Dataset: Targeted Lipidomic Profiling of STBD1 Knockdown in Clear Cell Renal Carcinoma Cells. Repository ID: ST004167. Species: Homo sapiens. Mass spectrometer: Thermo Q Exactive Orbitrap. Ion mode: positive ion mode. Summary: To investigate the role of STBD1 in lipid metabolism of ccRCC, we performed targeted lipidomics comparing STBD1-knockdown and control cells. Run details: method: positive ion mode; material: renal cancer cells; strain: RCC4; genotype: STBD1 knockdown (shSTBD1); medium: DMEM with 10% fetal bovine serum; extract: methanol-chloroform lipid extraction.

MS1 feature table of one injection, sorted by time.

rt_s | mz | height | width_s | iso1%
757 | 1200.6972 | 5.9e4 | 7 | -
757 | 808.6208 | 3.7e4 | 11 | -
757 | 829.7192 | 3.1e4 | 8 | -
758 | 577.5176 | 8.0e5 | 6 | 37
758 | 663.7133 | 3.8e5 | 6 | 42
758 | 705.6018 | 1.4e5 | 8 | 51
758 | 616.6040 | 1.3e5 | 8 | -
758 | 437.1940 | 1.1e5 | 36 | 34
758 | 878.7012 | 5.5e4 | 20 | 66
760 | 603.5332 | 7.9e5 | 10 | 42
760 | 706.7191 | 1.7e5 | 6 | -
760 | 1174.0562 | 1.2e5 | 6 | -
760 | 537.5232 | 7.1e4 | 10 | -
761 | 579.5357 | 7.7e5 | 5 | 42
761 | 679.5637 | 5.1e5 | 6 | 43
761 | 720.7347 | 4.5e5 | 8 | 47
761 | 1138.8203 | 4.5e5 | 6 | 69
761 | 313.2738 | 3.6e5 | 8 | 23
761 | 614.5727 | 3.4e5 | 6 | 38
761 | 1160.8024 | 3.1e5 | 6 | 64
761 | 653.5486 | 2.5e5 | 6 | 38
761 | 341.3052 | 2.2e5 | 13 | -
761 | 652.6607 | 1.8e5 | 6 | -
761 | 641.5936 | 1.6e5 | 11 | 35
761 | 784.6223 | 1.5e5 | 18 | 49
761 | 1200.0724 | 1.4e5 | 6 | 85
761 | 646.6110 | 1.3e5 | 6 | -
761 | 828.6847 | 1.3e5 | 24 | 43
761 | 703.6265 | 1.2e5 | 6 | 46
761 | 812.7893 | 9.4e4 | 10 | -
761 | 563.5405 | 8.2e4 | 6 | -
761 | 621.6661 | 7.7e4 | 11 | 58
761 | 734.6060 | 7.0e4 | 8 | -
761 | 631.5667 | 6.1e4 | 10 | -
761 | 689.6447 | 5.0e4 | 11 | 63
761 | 803.7030 | 4.0e4 | 13 | -
761 | 900.6700 | 3.9e4 | 16 | -
761 | 420.8853 | 3.7e4 | 19 | -
761 | 369.3518 | 3.4e4 | 8 | -
761 | 806.6044 | 3.3e4 | 15 | -
761 | 263.2370 | 3.2e4 | 60 | -
763 | 1216.0672 | 9.7e5 | 8 | 83
763 | 635.5018 | 5.9e5 | 8 | 39
763 | 874.6544 | 5.4e5 | 11 | 58
763 | 760.6221 | 4.4e5 | 11 | 55
763 | 687.5147 | 4.0e5 | 8 | 39
763 | 841.7173 | 2.2e5 | 11 | 51
763 | 288.9220 | 2.0e5 | 23 | -
763 | 226.9514 | 1.7e5 | 23 | -
763 | 782.6040 | 1.3e5 | 11 | 43
763 | 677.4862 | 1.3e5 | 8 | 53
763 | 294.9519 | 8.9e4 | 23 | -
763 | 681.4998 | 7.5e4 | 8 | -
763 | 436.4450 | 7.4e4 | 21 | 62
763 | 216.9227 | 7.3e4 | 21 | -
763 | 749.4862 | 6.9e4 | 6 | -
763 | 871.8825 | 6.0e4 | 23 | -
763 | 278.8933 | 5.9e4 | 19 | -
763 | 704.5056 | 4.8e4 | 10 | -
763 | 352.8978 | 4.4e4 | 19 | -
763 | 1227.0916 | 3.9e4 | 8 | -
763 | 817.4737 | 3.7e4 | 6 | -
763 | 540.5358 | 3.5e4 | 36 | -
763 | 432.2388 | 3.2e4 | 68 | -
765 | 1242.0829 | 3.1e5 | 10 | 75
765 | 629.5487 | 1.0e5 | 13 | 52
765 | 918.6187 | 9.0e4 | 13 | 57
766 | 640.5881 | 2.9e5 | 11 | -
766 | 896.6383 | 1.6e5 | 16 | 61
766 | 666.6041 | 1.6e5 | 8 | 38
766 | 721.5970 | 1.1e5 | 11 | 54
766 | 339.2895 | 1.1e5 | 13 | 21
766 | 605.5518 | 8.1e4 | 10 | 51
766 | 850.6698 | 7.1e4 | 8 | 64
766 | 804.5871 | 4.5e4 | 11 | 74
766 | 576.4183 | 3.6e4 | 18 | -
768 | 661.5175 | 5.5e5 | 10 | 46
768 | 838.6865 | 5.4e5 | 11 | 29
768 | 844.6808 | 5.3e5 | 26 | 55
768 | 1268.0992 | 2.9e5 | 6 | 81
768 | 713.5312 | 1.4e5 | 8 | 41
768 | 866.6619 | 1.2e5 | 21 | 50
768 | 818.6642 | 1.2e5 | 19 | 48
768 | 687.5345 | 1.2e5 | 10 | 42
768 | 973.6588 | 6.0e4 | 13 | 51
768 | 703.5029 | 5.5e4 | 10 | -
768 | 430.9142 | 4.8e4 | 23 | -
768 | 922.6599 | 3.8e4 | 10 | -
768 | 705.5023 | 3.6e4 | 6 | -
768 | 330.2640 | 3.1e4 | 38 | -
769 | 870.6957 | 9.4e5 | 23 | 60
769 | 848.6941 | 3.0e5 | 10 | 49
769 | 658.6117 | 2.7e5 | 7 | 43
769 | 636.6300 | 2.2e5 | 8 | 46
769 | 892.6778 | 1.7e5 | 15 | 58
769 | 905.6707 | 1.6e5 | 11 | 59
769 | 920.7104 | 1.1e5 | 23 | 63
769 | 826.7149 | 9.5e4 | 7 | 56
769 | 895.6414 | 7.0e4 | 24 | -
769 | 963.6290 | 4.5e4 | 10 | -
771 | 772.2751 | 7.0e4 | 7 | -
773 | 822.6782 | 7.9e5 | 8 | 53
773 | 800.6985 | 2.9e5 | 8 | -
773 | 655.6873 | 1.8e5 | 8 | 50
773 | 717.6468 | 9.6e4 | 7 | -
774 | 894.6937 | 9.5e4 | 18 | -
774 | 786.6372 | 6.0e4 | 21 | -
774 | 580.6037 | 5.9e4 | 7 | -
776 | 699.6871 | 5.3e4 | 6 | -
776 | 732.6482 | 4.9e4 | 6 | -
776 | 1102.8070 | 4.2e4 | 8 | -
776 | 443.4212 | 3.2e4 | 32 | -
778 | 976.7665 | 9.4e5 | 6 | 61
778 | 749.7498 | 9.2e5 | 6 | 52
778 | 686.5850 | 8.1e5 | 8 | 45
778 | 735.7340 | 7.8e5 | 6 | 48
778 | 838.7157 | 7.6e5 | 6 | 51
778 | 998.7483 | 6.5e5 | 6 | 72
778 | 820.7032 | 3.7e5 | 6 | 45
778 | 652.6601 | 2.4e5 | 6 | 58
778 | 721.7182 | 2.3e5 | 6 | 53
778 | 612.6086 | 2.0e5 | 6 | 41
778 | 773.6544 | 1.5e5 | 8 | -
778 | 654.6158 | 1.5e5 | 6 | 50
778 | 876.6652 | 1.2e5 | 10 | -
778 | 658.6495 | 1.1e5 | 8 | -
778 | 647.6455 | 1.1e5 | 6 | -
778 | 1508.3184 | 1.0e5 | 8 | 73
778 | 730.5685 | 8.3e4 | 6 | -
778 | 792.8130 | 7.7e4 | 27 | -
778 | 940.5994 | 4.6e4 | 13 | -
778 | 780.6270 | 3.6e4 | 11 | -
778 | 239.1641 | 3.4e4 | 57 | -
779 | 1292.2188 | 8.8e5 | 5 | 92
779 | 706.6825 | 4.6e5 | 8 | 43
779 | 679.5852 | 1.7e5 | 6 | -
779 | 705.6007 | 1.2e5 | 13 | -
779 | 872.6114 | 1.0e5 | 8 | -
779 | 692.6191 | 3.5e4 | 13 | -
779 | 281.2111 | 3.0e4 | 44 | -
781 | 1482.3026 | 9.2e5 | 6 | 89
781 | 1266.2037 | 4.4e5 | 5 | 88
781 | 723.7340 | 3.4e5 | 8 | 40
781 | 709.7182 | 2.3e5 | 6 | 46
781 | 264.2680 | 1.8e5 | 11 | 24
781 | 636.6292 | 1.7e5 | 6 | -
781 | 660.5700 | 1.4e5 | 8 | -
781 | 680.7226 | 9.3e4 | 37 | -
781 | 628.6006 | 7.2e4 | 8 | -
781 | 535.9413 | 7.0e4 | 14 | -
781 | 239.1488 | 6.4e4 | 116 | -
781 | 772.6587 | 6.4e4 | 16 | -
781 | 815.8198 | 5.7e4 | 13 | -
781 | 1038.6423 | 5.5e4 | 8 | -
781 | 895.6969 | 5.1e4 | 16 | -
781 | 229.1434 | 5.0e4 | 39 | -
781 | 687.6286 | 3.8e4 | 6 | -
781 | 919.6980 | 3.6e4 | 34 | -
781 | 358.3679 | 3.4e4 | 26 | -
781 | 512.5045 | 3.3e4 | 13 | -
781 | 784.5853 | 3.0e4 | 26 | -
782 | 856.7355 | 7.5e5 | 6 | -
782 | 666.6510 | 6.8e5 | 6 | 45
782 | 902.6674 | 4.6e5 | 8 | 50
782 | 896.7109 | 3.3e5 | 21 | 61
782 | 680.6666 | 3.2e5 | 6 | 41
782 | 913.8184 | 3.1e5 | 6 | 58
782 | 614.6237 | 2.4e5 | 6 | -
782 | 871.7715 | 2.3e5 | 6 | -
782 | 899.8028 | 2.0e5 | 6 | -
782 | 745.7656 | 1.9e5 | 10 | 57
782 | 885.7877 | 1.3e5 | 6 | -
782 | 679.7195 | 1.3e5 | 88 | -
782 | 208.6661 | 1.0e5 | 6 | -
782 | 661.6125 | 9.8e4 | 8 | 36
782 | 586.5924 | 9.0e4 | 6 | -
782 | 897.6524 | 7.5e4 | 10 | -
782 | 791.5685 | 6.5e4 | 6 | -
782 | 854.7007 | 6.0e4 | 21 | -
782 | 754.6180 | 5.9e4 | 11 | -
782 | 571.4615 | 5.0e4 | 16 | -
782 | 919.6562 | 4.7e4 | 6 | -
782 | 1028.6139 | 4.3e4 | 6 | -
782 | 271.1903 | 4.2e4 | 31 | -
782 | 251.1641 | 4.0e4 | 16 | -
782 | 811.6035 | 4.0e4 | 19 | -
782 | 408.3685 | 3.9e4 | 19 | -
782 | 330.3364 | 3.3e4 | 14 | -
784 | 892.6382 | 2.2e5 | 11 | 53
784 | 656.6346 | 1.8e5 | 6 | -
784 | 674.6449 | 1.7e5 | 8 | 50
784 | 835.7657 | 1.2e5 | 8 | -
784 | 502.3166 | 6.8e4 | 16 | -
784 | 226.1799 | 4.9e4 | 13 | -
784 | 275.2774 | 4.4e4 | 31 | -
784 | 488.3011 | 3.7e4 | 22 | -
786 | 696.6270 | 2.9e5 | 6 | 48
786 | 824.6147 | 2.8e5 | 11 | 40
786 | 846.5952 | 1.2e5 | 11 | -
786 | 988.7663 | 1.1e5 | 6 | -
